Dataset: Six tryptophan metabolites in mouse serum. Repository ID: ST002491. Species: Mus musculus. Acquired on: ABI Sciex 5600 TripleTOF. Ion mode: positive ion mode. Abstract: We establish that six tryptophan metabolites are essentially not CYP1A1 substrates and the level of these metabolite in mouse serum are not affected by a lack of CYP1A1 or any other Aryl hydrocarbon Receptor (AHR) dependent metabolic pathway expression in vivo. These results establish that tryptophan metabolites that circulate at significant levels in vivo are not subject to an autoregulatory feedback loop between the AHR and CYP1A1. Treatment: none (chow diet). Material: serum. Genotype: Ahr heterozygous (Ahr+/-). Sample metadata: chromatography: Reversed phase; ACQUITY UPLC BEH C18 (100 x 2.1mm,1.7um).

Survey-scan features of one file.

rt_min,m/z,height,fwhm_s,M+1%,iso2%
14.33,518.3213,8.1e4,13,30,-
14.33,562.8341,9.5e3,10,-,-
14.33,502.8060,9.3e3,13,-,-
14.33,478.3277,4.9e3,8,42,-
14.33,515.3111,3.9e3,8,-,-
14.38,522.3552,1.2e5,10,29,-
14.42,399.2539,3.7e3,13,-,-
14.42,830.5652,3.6e3,26,-,-
14.42,801.6159,3.3e3,36,-,-
14.42,838.6275,3.1e3,31,-,-
14.46,511.3079,6.2e3,13,33,-
14.51,546.3516,1.8e4,10,-,-
14.59,522.3550,1.3e6,10,46,6
14.59,544.3373,8.1e4,10,29,-
14.59,480.3087,3.2e4,10,27,-
14.59,540.3660,8.7e3,18,-,-
14.59,551.3142,8.1e3,8,-,-
14.59,289.6414,7.7e3,13,-,-
14.59,290.6401,3.9e3,10,-,-
14.63,590.5190,9.4e3,10,-,-
14.63,438.2987,7.5e3,8,-,-
14.63,528.9860,5.4e3,8,-,-
14.68,400.7641,3.6e3,26,26,-
14.68,808.5719,3.5e3,23,30,-
14.68,838.6280,3.5e3,13,-,-
14.72,482.3588,3.1e4,10,-,-
14.72,504.3434,4.6e3,18,36,-
14.72,608.4642,3.4e3,34,-,-
14.76,703.5731,5.1e4,36,40,10
14.76,725.5549,6.6e3,21,42,24
14.81,343.2854,1.6e4,34,49,-
14.81,305.2470,4.8e3,13,-,-
14.89,548.3697,4.9e4,8,28,-
14.89,570.3511,5.3e3,8,-,-
14.94,723.4275,4.1e4,8,34,-
14.94,701.4455,2.1e4,8,40,-
14.94,718.4710,9.3e3,8,40,-
14.94,464.3122,5.2e3,10,-,-
14.98,510.3539,2.2e5,10,27,4
14.98,532.3367,2.0e4,13,26,5
14.98,508.3756,1.4e4,10,27,-
14.98,468.3079,4.4e3,13,19,-
14.98,594.3755,3.6e3,10,-,-
15.02,675.5418,3.2e3,31,34,-
15.20,439.3200,5.6e3,13,-,-
15.24,780.5522,1.5e5,52,43,16
15.24,788.6147,5.2e4,67,53,12
15.24,802.5335,2.6e4,26,46,-
15.24,283.2629,2.3e4,18,18,-
15.24,265.2522,1.2e4,16,21,-
15.24,536.3704,1.0e4,10,31,-
15.24,810.5958,8.1e3,31,43,-
15.24,830.5649,4.7e3,67,52,28
15.24,828.5478,3.6e3,49,66,-
15.24,380.2085,3.4e3,18,31,54
15.24,663.4374,2.5e3,10,-,-
15.28,666.4325,8.2e3,10,37,-
15.33,800.6130,6.0e3,73,-,-
15.33,277.2157,4.5e3,8,-,-
15.37,353.2683,5.9e3,8,-,-
15.37,804.5453,5.7e3,47,-,-
15.45,524.3701,4.0e5,10,39,5
15.45,546.3519,4.0e4,10,30,6
15.45,482.3230,1.2e4,10,22,-
15.45,290.6495,2.6e3,8,-,-
15.50,790.5585,3.9e3,44,45,-
15.50,801.6166,3.2e3,73,-,-
15.54,677.4483,1.2e4,16,-,-
15.71,398.3403,4.4e3,73,51,-
15.76,403.2829,3.8e3,10,-,-
15.76,550.3861,3.0e3,16,-,-
15.84,546.3522,8.8e4,13,26,5
15.84,482.3235,4.9e4,10,25,-
15.84,506.3604,3.0e3,10,39,-
15.89,524.3697,1.6e6,10,47,8
15.89,552.3307,1.4e4,10,74,-
15.89,814.5118,8.9e3,10,-,-
15.89,592.6581,7.0e3,8,-,-
15.89,290.6491,6.1e3,13,38,-
15.89,531.0126,5.5e3,8,-,-
15.89,553.8303,4.1e3,13,-,-
15.89,523.7065,3.9e3,10,-,-
15.89,281.6621,3.7e3,13,-,-
15.89,311.1617,3.5e3,16,-,-
15.93,660.3057,3.9e3,96,-,-
16.02,403.2834,3.9e4,10,-,-
16.02,425.2657,2.1e4,8,-,-
16.02,329.2679,9.5e3,10,-,-
16.06,751.4573,2.8e3,18,-,-
16.10,303.2315,2.0e5,8,22,2
16.10,806.5672,2.5e4,62,52,-
16.10,802.5336,1.8e4,18,48,-
16.10,285.2209,1.1e4,8,23,-
16.10,828.5482,7.4e3,34,57,-
16.10,705.5833,2.8e3,34,69,-
16.15,550.3851,4.4e4,8,27,7
16.15,810.5962,1.5e4,26,49,-
16.15,804.5493,9.7e3,44,-,-
16.15,572.3678,8.8e3,13,-,-
16.15,359.1516,8.1e3,10,35,53
